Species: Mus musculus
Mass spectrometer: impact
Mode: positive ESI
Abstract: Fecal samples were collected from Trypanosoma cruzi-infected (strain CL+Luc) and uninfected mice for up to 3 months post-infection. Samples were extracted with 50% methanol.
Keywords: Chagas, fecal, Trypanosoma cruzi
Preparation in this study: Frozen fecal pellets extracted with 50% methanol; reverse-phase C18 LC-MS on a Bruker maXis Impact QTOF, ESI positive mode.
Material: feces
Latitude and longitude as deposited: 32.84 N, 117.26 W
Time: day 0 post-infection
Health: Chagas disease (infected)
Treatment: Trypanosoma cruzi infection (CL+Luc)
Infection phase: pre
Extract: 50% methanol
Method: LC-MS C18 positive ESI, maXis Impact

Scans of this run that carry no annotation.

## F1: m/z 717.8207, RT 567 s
133.0905 100
175.1380 100
117.0934 80
664.0972 74
87.0488 72
715.4547 65
714.7823 60
663.4250 59
177.1159 57
115.0792 56
157.1266 50
469.2912 49
663.7774 47
447.2847 45
468.2894 42
99.0847 41
715.1034 40
683.4299 39

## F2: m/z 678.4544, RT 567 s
117.0946 100
654.0944 61
625.4133 45
87.0497 42
175.1374 42
89.0641 41
563.3741 38
133.0875 35
433.2644 35
625.1078 34
447.2887 34
99.0830 33
475.3064 32
621.4178 32
654.4219 32
655.1027 32
115.0795 31
675.4424 31

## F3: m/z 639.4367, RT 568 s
637.6793 100
637.4297 91
637.9287 67
117.0936 63
447.2924 51
635.9169 46
175.1366 39
563.3790 34
389.2522 33
87.0489 28
133.0916 26
636.9283 22
157.1228 21
505.3376 20
487.3226 19
313.2026 18
637.1785 18
512.3255 18

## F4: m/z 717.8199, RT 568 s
717.8095 100
117.0955 3
133.0914 3
175.1366 3
714.7894 2
115.0809 2
663.7598 2
99.0838 2
715.1215 2
157.1268 2
715.4583 2
663.4360 2
702.7955 2
177.1155 2
393.2065 2
389.2523 1
664.1102 1
483.3095 1

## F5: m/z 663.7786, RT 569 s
505.3329 100
117.0943 96
639.4243 94
175.1377 87
661.4418 82
644.0953 76
447.2950 73
660.1809 71
133.0903 67
87.0490 67
621.4284 64
157.1274 62
108.0920 58
639.7542 55
527.3319 55
660.7482 53
661.9475 49
411.2490 46

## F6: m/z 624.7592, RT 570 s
624.7501 100
622.0300 78
623.0298 14
540.0057 6
477.9900 4
117.0949 4
115.0786 3
447.2911 3
175.1368 3
558.0175 3
133.0890 3
621.4194 2
415.9796 2
389.2522 2
438.2855 2
99.0867 2
393.9686 2
157.1201 2

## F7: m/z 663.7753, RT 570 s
663.7673 100
661.4474 7
175.1345 6
639.4254 5
660.2007 4
117.0954 4
87.0496 4
661.9474 4
644.4357 4
99.0862 3
505.3367 3
157.1241 3
610.0749 3
115.0799 3
660.4499 3
639.7564 3
563.3499 3
331.2105 3

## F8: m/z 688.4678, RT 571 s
688.4584 100
685.2068 9
685.4614 9
685.7181 6
684.9673 6
117.0942 5
157.1275 4
115.0790 3
686.1049 3
686.4072 3
87.0478 2
685.9608 2
175.1375 2
447.2935 2
333.1933 2
133.0892 2
389.2546 2
89.0645 2

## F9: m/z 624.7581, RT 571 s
624.7499 100
622.0298 92
623.0317 15
540.0033 6
558.0167 4
621.4203 4
389.2522 4
175.1373 3
477.9901 3
87.0485 3
505.3341 3
117.0950 3
622.4139 3
563.3789 2
415.9709 2
233.1806 2
157.1263 2
447.2943 2

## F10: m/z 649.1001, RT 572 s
649.0908 100
117.0947 7
647.4374 5
389.2516 5
447.2939 5
115.0801 4
108.0900 4
505.3299 3
87.0495 3
621.4272 3
646.6727 3
175.1369 2
331.2139 2
313.1956 2
625.0817 2
624.7576 2
629.4256 2
133.0883 2

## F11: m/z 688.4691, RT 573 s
685.2149 100
685.4671 62
684.9611 62
117.0953 50
359.0318 32
355.0729 32
685.7170 29
175.1366 27
157.1266 23
133.0913 23
223.0646 19
685.9662 17
686.4177 16
99.0844 16
429.0950 15
447.2900 14
686.7496 14
233.1781 14

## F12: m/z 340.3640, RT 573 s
340.3603 100
88.0809 14

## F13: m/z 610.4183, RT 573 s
117.0945 100
505.3376 74
389.2522 66
447.2908 61
157.1232 56
175.1354 55
563.3804 48
87.0498 45
565.3585 40
108.0908 39
331.2150 38
391.2362 36
410.2545 34
81.0355 34
273.1885 34
468.2963 32
115.0791 32
319.1702 32

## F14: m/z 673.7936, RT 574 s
672.1871 100
671.9293 91
117.0959 52
87.0491 30
108.0897 29
175.1374 26
133.0908 23
389.2546 18
670.9575 17
670.4443 15
670.7560 15
671.4366 15
671.0952 14
233.1772 14
157.1267 13
447.2876 13
563.3658 12
177.1148 12

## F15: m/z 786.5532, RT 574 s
786.5417 100
766.5140 3
117.0952 3
505.3382 2
175.1382 2
679.4629 2
447.2954 2
766.1703 2
389.2520 2
737.4985 2
621.4124 2
233.1795 1
563.3766 1
732.4825 1
766.8392 1
727.1512 1
186.1283 1
115.0791 1

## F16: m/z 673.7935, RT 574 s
672.1819 100
671.9384 81
117.0955 79
175.1346 58
99.0840 52
671.0947 37
389.2488 35
133.0916 34
233.1790 33
563.3701 32
157.1240 31
505.3311 30
447.2943 29
115.0785 25
670.7068 25
432.2725 22
670.4368 21
567.3348 20

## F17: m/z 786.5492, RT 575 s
786.5409 100
447.2917 3
117.0950 2
766.5099 2
175.1358 2
563.3783 2
766.1758 1
766.8419 1
737.4996 1
505.3373 1
389.2481 1
679.4534 1
186.1283 1
732.1434 1
99.0858 1
727.1452 1
621.4198 1
157.1271 1

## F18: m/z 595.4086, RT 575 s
595.3999 100
142.9444 7
117.0937 3
447.2905 3
310.3133 2
592.1460 2
505.3394 2
175.1362 2
99.0856 2
101.1017 2
563.3838 2
592.3899 2
533.3575 2
389.2488 2
157.1279 2
390.2611 2
233.1794 1
463.2955 1

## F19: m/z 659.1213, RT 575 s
117.0951 100
175.1370 79
87.0478 57
133.0914 55
157.1234 49
389.2517 44
419.2631 42
447.2837 41
233.1776 39
639.4017 37
115.0793 35
563.3871 34
99.0849 32
433.2700 31
656.4235 31
421.2416 31
186.1219 30
656.0890 30

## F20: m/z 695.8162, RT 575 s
692.7767 100
117.0947 87
693.4463 78
692.4413 75
693.1175 62
674.1188 52
673.4434 51
133.0891 45
673.7787 43
175.1366 43
693.7808 43
115.0794 37
505.3361 35
157.1271 34
621.4177 34
89.0651 33
437.2413 33
447.2975 33

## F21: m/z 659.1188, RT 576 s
175.1366 100
117.0954 97
87.0486 94
99.0854 67
108.0900 61
233.1737 52
137.1111 49
115.0772 47
133.0882 46
505.3349 44
103.0439 42
656.4135 41
447.2898 41
389.2553 39
639.3983 38
465.2725 36
653.4148 34
157.1246 33

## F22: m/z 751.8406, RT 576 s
751.8303 100
117.0960 5
175.1353 5
157.1261 4
115.0793 3
697.4518 3
233.1774 3
621.4147 3
698.1199 3
737.5027 2
87.0488 2
447.2887 2
133.0894 2
505.3356 2
749.4877 2
108.0897 2
563.3799 2
697.7826 2

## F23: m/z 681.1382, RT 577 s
117.0957 100
678.4380 90
678.7748 86
678.0955 75
175.1382 72
679.4651 66
142.9418 53
659.1030 46
393.2086 42
677.4135 40
447.2907 39
556.3525 35
563.3743 34
658.7732 32
505.3405 32
677.7692 31
498.3116 31
371.2413 30

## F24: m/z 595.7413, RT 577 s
142.9423 100
117.0940 31
505.3281 28
389.2510 24
161.0853 23
447.2997 22
157.1259 20
144.9359 20
460.2794 18
115.0789 17
433.2369 17
108.0903 16
175.1291 13
99.0855 13

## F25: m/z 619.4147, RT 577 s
540.0043 100
617.1479 41
477.9890 39
558.0184 39
617.4150 37
117.0948 30
87.0502 25
284.8163 25
389.2536 24
393.9701 24
475.9919 21
616.8931 21
175.1367 20
157.1268 18
108.0894 16
505.3300 15
467.3091 15
371.2411 15

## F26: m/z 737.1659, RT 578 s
737.1558 100
117.0950 7
735.4905 3
734.4771 3
175.1367 3
683.4453 2
99.0844 2
683.1083 2
682.7900 2
89.0650 2
87.0504 2
409.2655 2
115.0791 2
438.2819 2
696.4718 2
133.0892 2
447.2856 2
157.1275 1

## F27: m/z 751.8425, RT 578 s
751.8320 100
117.0955 8
175.1368 6
157.1254 5
108.0897 5
233.1788 4
115.0779 4
505.3343 4
133.0892 4
563.3775 3
697.4489 3
447.2946 3
697.7839 3
737.4957 3
99.0853 3
166.1331 3
389.2526 3
177.1214 2

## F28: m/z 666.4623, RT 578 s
663.4285 100
117.0957 69
663.7632 63
664.1052 51
447.2905 40
389.2520 37
505.3320 35
664.4322 32
621.4167 29
644.0927 25
99.0831 24
175.1357 24
563.3693 24
662.9663 22
663.0967 21
644.4233 21
349.1873 21
133.0904 21

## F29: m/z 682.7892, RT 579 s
682.7802 100
117.0952 11
659.1028 8
679.4604 8
447.2915 7
389.2544 7
411.2541 6
393.2111 6
87.0485 5
157.1266 5
142.9414 5
658.7722 5
527.3278 5
505.3349 5
563.3747 5
680.4630 5
371.2399 4
639.1748 4

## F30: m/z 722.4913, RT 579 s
722.4827 100
668.1108 3
117.0955 3
133.0898 3
175.1365 3
667.4633 3
99.0845 3
719.4552 2
142.9438 2
668.4377 2
87.0479 2
719.7210 2
157.1265 2
667.7966 2
719.7958 2
115.0803 2
668.7745 2
108.0918 2

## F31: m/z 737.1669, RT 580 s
737.1591 100
682.7790 4
117.0963 3
735.4744 3
683.1140 3
115.0800 2
735.1098 2
99.0852 2
87.0495 2
133.0905 2
175.1392 2
233.1767 2
722.1493 2
144.0812 2
734.1406 2
173.1016 2
157.1279 2
505.3358 2

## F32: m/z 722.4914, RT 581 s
722.4816 100
117.0950 3
175.1369 3
668.4380 2
99.0853 2
667.4538 2
115.0793 2
720.9845 2
157.1266 2
719.4642 2
720.7701 2
720.4641 2
505.3365 2
142.9422 2
89.0654 1
133.0891 1
720.4338 1
668.1193 1

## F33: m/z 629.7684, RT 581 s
628.1598 100
627.9087 79
626.9232 37
626.6749 33
117.0958 28
389.2513 22
447.2937 21
175.1367 20
626.4270 15
505.3362 15
157.1262 14
627.1766 13
115.0795 12
429.2885 12
377.2182 12
177.1186 11
493.2950 11
157.1079 11

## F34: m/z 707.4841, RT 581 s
175.1365 100
117.0951 85
115.0792 83
705.4497 79
157.1259 71
703.8098 69
653.4177 63
654.0968 61
705.1107 60
133.0909 56
704.7819 54
405.2536 52
432.2693 52
374.2297 51
177.1211 51
89.0647 50
621.4243 50
653.7594 47

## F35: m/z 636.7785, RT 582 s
634.4122 100
117.0959 70
175.1372 68
634.0815 66
635.1595 64
634.7512 50
409.2719 46
447.2916 43
635.0909 41
432.2701 38
377.2193 37
490.3167 35
403.2537 34
505.3413 34
313.2029 34
634.9086 33
433.2756 32
389.2516 30

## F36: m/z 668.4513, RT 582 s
389.2536 100
117.0962 90
644.0984 88
505.3406 77
447.2899 74
313.2014 72
666.4475 71
99.0857 70
380.2449 61
644.4353 60
175.1376 55
563.3633 52
115.0811 48
644.7656 47
233.1790 46
371.2422 45
665.4349 44
108.0895 43

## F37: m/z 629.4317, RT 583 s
627.9141 100
626.6694 95
626.4245 91
626.9230 75
447.2933 74
627.1790 56
117.0962 55
621.4209 46
108.0915 45
175.1349 42
157.1253 34
505.3363 32
389.2533 32
429.2809 30
435.2548 30
627.4232 29
313.2011 28
331.2126 26

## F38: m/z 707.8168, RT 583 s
117.0958 100
133.0897 99
87.0496 88
99.0855 81
175.1361 70
447.2860 59
389.2472 58
393.2118 58
706.0779 47
405.2477 46
177.1175 46
391.2294 43
233.1805 42
403.2542 41
654.1083 41
705.1196 41
639.3838 39
59.0555 38

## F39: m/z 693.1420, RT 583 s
117.0950 100
691.4684 68
690.4441 55
175.1377 54
133.0897 41
690.1071 39
87.0485 37
115.0793 33
691.0767 33
690.7711 33
157.1238 30
89.0646 29
389.2505 29
417.2668 27
563.3751 27
639.0828 26
519.3221 25
190.9050 25

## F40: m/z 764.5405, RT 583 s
764.5294 100
707.4727 18
761.1656 16
707.8071 15
761.4969 13
760.8273 9
708.1367 9
761.8271 6
117.0953 6
175.1373 4
708.4716 4
447.2952 4
409.2707 3
467.3125 3
737.5033 3
467.8164 3
233.1784 3
389.2539 3

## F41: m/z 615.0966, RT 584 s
117.0953 100
99.0863 69
175.1381 67
87.0502 60
447.2984 59
389.2499 57
157.1254 56
115.0808 50
133.0896 47
612.8937 46
563.3779 44
233.1765 43
505.3318 36
331.2114 34
89.0640 33
613.3937 33
612.4156 32
391.2270 31

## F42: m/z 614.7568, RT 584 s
117.0951 100
447.2930 68
389.2543 60
175.1384 53
87.0492 52
505.3385 50
563.3717 38
133.0904 37
613.1378 36
417.2692 36
157.1297 36
233.1782 33
391.2336 31
419.2603 30
347.2058 28
137.1116 27
333.1949 27
99.0853 27

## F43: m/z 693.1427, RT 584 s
691.4719 100
117.0951 88
175.1369 77
233.1776 66
133.0906 61
99.0852 61
190.9056 56
690.4689 51
157.1276 48
410.2602 48
393.2103 41
505.3163 39
691.0727 39
563.3715 38
689.4271 37
465.2721 36
87.0467 36
432.2759 35

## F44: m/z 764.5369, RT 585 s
764.5286 100
707.8080 14
707.4724 14
761.4992 8
708.1393 8
761.1633 8
175.1364 7
760.8320 6
117.0944 5
761.8319 5
708.4731 5
438.2908 3
496.3329 3
525.3553 3
409.2682 3
108.0907 3
380.2508 3
99.0855 3

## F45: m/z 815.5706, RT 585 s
815.5615 100
813.2258 7
813.5613 5
812.8943 5
764.5270 4
117.0946 3
813.8970 3
764.1953 3
563.3797 3
764.8647 2
447.2906 2
389.2538 2
679.4636 2
157.1262 2
505.3348 2
175.1358 2
233.1783 2
621.4177 2

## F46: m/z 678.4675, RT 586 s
675.6929 100
675.4385 83
675.9420 72
676.1882 44
117.0951 34
676.4404 27
99.0844 25
674.9570 22
175.1357 21
133.0912 17
157.1259 17
447.3004 16
115.0797 15
87.0479 15
108.0893 13
674.6996 13
676.7022 13
233.1795 13

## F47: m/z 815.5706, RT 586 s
815.5626 100
813.2282 10
813.5599 7
812.8898 5
756.5061 3
813.8977 3
756.1724 3
764.5295 2
764.1906 2
756.8362 2
117.0954 2
563.3801 2
447.2946 2
175.1366 2
157.1266 2
87.0492 2
505.3365 2
679.4523 2

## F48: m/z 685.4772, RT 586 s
683.1196 100
683.4467 98
682.7736 97
117.0948 55
682.4276 49
683.7873 42
389.2478 39
133.0912 39
175.1360 35
505.3248 34
99.0846 32
629.4213 30
621.4182 30
629.7513 28
418.2546 28
447.2906 27
663.4437 27
563.3804 26

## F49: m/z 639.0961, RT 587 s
639.0883 100
637.4357 42
637.1870 8
447.2917 6
117.0961 6
175.1367 6
505.3391 6
636.9355 6
614.7496 4
284.8174 3
177.1190 3
467.3062 3
133.0882 3
87.0514 3
637.3840 3
157.1290 3
233.1778 3
563.3767 3

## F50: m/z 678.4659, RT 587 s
675.4405 100
675.6860 88
675.9396 72
117.0954 72
676.4448 60
447.2960 45
674.9614 40
115.0792 36
676.1882 33
89.0652 32
99.0864 29
233.1780 27
313.2013 27
349.1877 26
175.1364 26
157.1249 25
157.1070 24
133.0917 24

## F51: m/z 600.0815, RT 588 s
447.2945 100
117.0955 85
115.0787 77
419.2609 67
157.1243 65
347.2034 62
389.2518 56
175.1350 54
445.2830 52
505.3389 49
157.1070 46
233.1771 46
596.9196 46
186.1301 45
563.3773 37
313.2032 36
506.3380 36
331.2057 35

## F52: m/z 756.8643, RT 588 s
496.3313 100
438.2903 99
409.2681 99
467.3112 93
525.3527 81
175.1360 71
117.0946 67
554.3754 66
447.2944 66
380.2500 58
389.2527 57
755.0038 53
438.7904 50
583.3920 49
505.3377 45
755.2540 42
679.4594 42
496.8332 41

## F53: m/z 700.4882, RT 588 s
697.4536 100
678.4545 98
678.1243 78
697.1157 72
117.0957 60
697.7855 59
678.7896 53
696.9673 47
698.4468 46
696.7626 46
698.1274 35
563.3787 32
621.4144 32
447.2951 29
498.3142 29
389.2519 28
157.1253 26
679.1340 26

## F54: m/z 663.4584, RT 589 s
117.0943 100
175.1377 98
389.2511 84
447.2959 81
115.0793 74
157.1263 63
133.0891 61
99.0854 60
661.1766 58
108.0906 55
660.6760 55
87.0486 54
661.4446 52
331.2103 50
563.3818 50
233.1780 50
186.1280 45
313.2018 40

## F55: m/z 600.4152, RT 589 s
447.2946 100
117.0947 75
596.9208 67
597.4196 60
389.2499 59
108.0892 57
313.2033 53
186.1261 53
175.1378 45
419.2659 43
506.3463 42
284.8170 41
347.2108 38

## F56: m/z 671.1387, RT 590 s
668.1024 100
117.0948 88
447.2933 79
668.4356 73
667.7418 70
668.7712 61
505.3370 54
669.4670 54
175.1360 53
669.1055 49
621.4214 47
233.1769 46
396.2417 45
157.1082 42
512.3273 40
133.0900 38
157.1277 38
653.4126 35

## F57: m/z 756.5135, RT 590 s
756.5046 100
438.2899 11
467.3114 11
496.3308 9
409.2694 8
467.8155 7
525.3517 6
380.2485 6
117.0957 6
447.2952 6
175.1373 6
554.3741 5
525.8582 5
754.7557 5
438.7917 5
389.2523 4
679.4587 4
313.2018 4

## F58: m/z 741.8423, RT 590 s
175.1356 100
117.0948 80
157.1266 73
687.4534 53
133.0905 47
99.0855 43
233.1761 33
461.2889 32
687.7847 30
89.0644 29
740.1258 29
115.0789 28
405.2493 28
738.5054 26
739.1376 26
389.2511 26
692.8024 25
739.4995 25

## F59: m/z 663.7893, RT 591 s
663.7800 100
389.2508 2
660.6754 2
447.2970 2
175.1370 2
117.0964 2
505.3352 2
661.1744 2
87.0481 2
661.4381 1
133.0909 1
563.3803 1
108.0899 1
99.0845 1
331.2090 1
409.2667 1
177.1187 1
595.3641 1

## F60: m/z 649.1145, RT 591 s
175.1375 100
647.4363 81
117.0943 71
108.0900 57
493.2968 50
447.2932 49
505.3390 44
115.0769 44
87.0480 42
99.0861 42
313.2042 39
563.3834 39
621.4171 38
157.1237 38
233.1787 38
377.2182 35
361.2217 30
410.2561 30

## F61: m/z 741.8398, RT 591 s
741.8290 100
175.1375 6
117.0953 6
687.4543 3
739.5010 3
133.0912 2
115.0802 2
233.1764 2
687.7903 2
738.8131 1
151.0885 1
108.0898 1
374.2296 1
688.1287 1
405.2502 1
739.1543 1
99.0846 1
696.4550 1

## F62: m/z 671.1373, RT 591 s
669.4705 100
117.0952 77
447.2944 75
668.7701 73
648.7640 65
175.1377 59
667.7429 58
668.4415 58
668.0962 56
389.2528 54
425.2654 48
649.1056 47
669.1133 46
505.3354 43
667.4171 41
541.3569 40
396.2423 38
133.0917 37

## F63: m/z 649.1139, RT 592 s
649.1049 100
389.2511 3
647.4402 3
157.1277 2
447.2968 2
175.1371 2
117.0951 2
108.0903 2
87.0495 2
99.0855 2
505.3343 2
115.0806 2
621.4277 1
133.0896 1
551.3424 1
177.1150 1
631.6626 1
438.2888 1

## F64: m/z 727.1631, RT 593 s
727.1541 100
672.7797 2
117.0958 2
175.1352 2
724.4734 2
723.4827 2
724.1369 2
99.0859 2
725.4644 2
133.0899 2
673.1142 1
678.1173 1
684.9606 1
108.0912 1
724.8082 1
233.1784 1
157.1267 1
535.3547 1

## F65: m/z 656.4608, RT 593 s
653.6803 100
653.4289 100
653.9276 53
117.0955 51
389.2534 49
447.2981 42
654.4380 40
403.2522 36
175.1364 34
115.0795 31
654.0972 30
654.1827 30
653.7649 29
621.4185 29
409.2685 28
461.2960 28
432.2658 27
563.3782 27

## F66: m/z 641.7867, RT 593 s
639.4249 100
447.2943 67
638.6638 66
639.0872 59
175.1351 57
638.9131 53
409.2686 50
468.3006 50
389.2516 48
639.7619 48
638.4196 43
638.7524 41
439.2768 39
505.3354 34
381.2401 31
117.0954 29
429.2815 29
333.1917 29

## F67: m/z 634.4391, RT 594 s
631.9142 100
631.6613 98
631.4095 71
632.1677 39
108.0906 22
117.0948 21
447.2962 20
389.2545 17
99.0841 16
175.1376 16
632.4158 16
505.3343 15
632.6684 15
186.1308 13
621.4205 13
157.1274 12
87.0494 11
449.2774 11

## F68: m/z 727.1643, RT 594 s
117.0967 100
175.1353 81
157.1269 70
673.4423 65
133.0897 62
99.0852 62
673.1135 60
723.4761 58
725.4805 48
389.2514 47
672.7710 46
685.4648 45
108.0902 45
712.4769 44
689.9526 42
685.9634 41
724.4843 40
724.1342 39

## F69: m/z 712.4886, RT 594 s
712.4786 100
710.9859 3
710.4810 3
117.0965 2
175.1348 2
710.7278 2
133.0914 2
233.1798 1
658.0995 1
87.0492 1
658.4359 1
505.3321 1
389.2462 1
709.4548 1
157.1255 1
709.8102 1
710.1274 1
667.4305 1

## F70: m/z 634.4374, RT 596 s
631.6632 100
631.9170 71
631.4135 63
447.2961 51
505.3380 36
632.1625 30
117.0961 27
389.2525 24
632.4199 24
563.3730 21
175.1364 21
391.2294 20
233.1774 15
405.2486 14
438.2910 13
313.1984 13
448.2941 13
621.4233 12

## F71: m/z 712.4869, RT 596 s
712.4774 100
710.7331 2
710.4749 2
710.9805 2
175.1364 2
117.0944 2
674.2007 1
709.4567 1
658.1007 1
447.2931 1
108.0898 1
697.4578 1
133.0896 1
87.0484 1
157.1275 1
679.4669 1
99.0860 1
115.0793 1

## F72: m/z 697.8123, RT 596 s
697.8019 100
696.2177 16
695.9680 10
695.4611 5
695.7286 4
117.0950 3
505.3338 2
175.1361 2
157.1238 2
695.2235 2
447.2917 2
233.1770 2
108.0898 1
388.2407 1
410.2573 1
87.0491 1
694.4504 1
133.0911 1

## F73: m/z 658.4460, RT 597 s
634.4226 100
656.9356 84
117.0941 77
447.2933 64
175.1351 60
634.0918 59
634.7620 53
389.2547 52
331.2135 37
371.2447 33
635.0996 33
87.0510 33
656.4351 32
133.0905 32
380.2464 31
563.3675 31
639.1096 29
490.3186 28

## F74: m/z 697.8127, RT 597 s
696.2146 100
695.9719 90
117.0952 35
695.4637 28
157.1254 20
99.0833 19
679.4445 16
175.1365 14
694.7947 13
190.9053 13
115.0796 13
505.3403 13
361.2246 12
391.2336 12
177.1176 12
87.0491 11
465.2686 11
468.3007 11
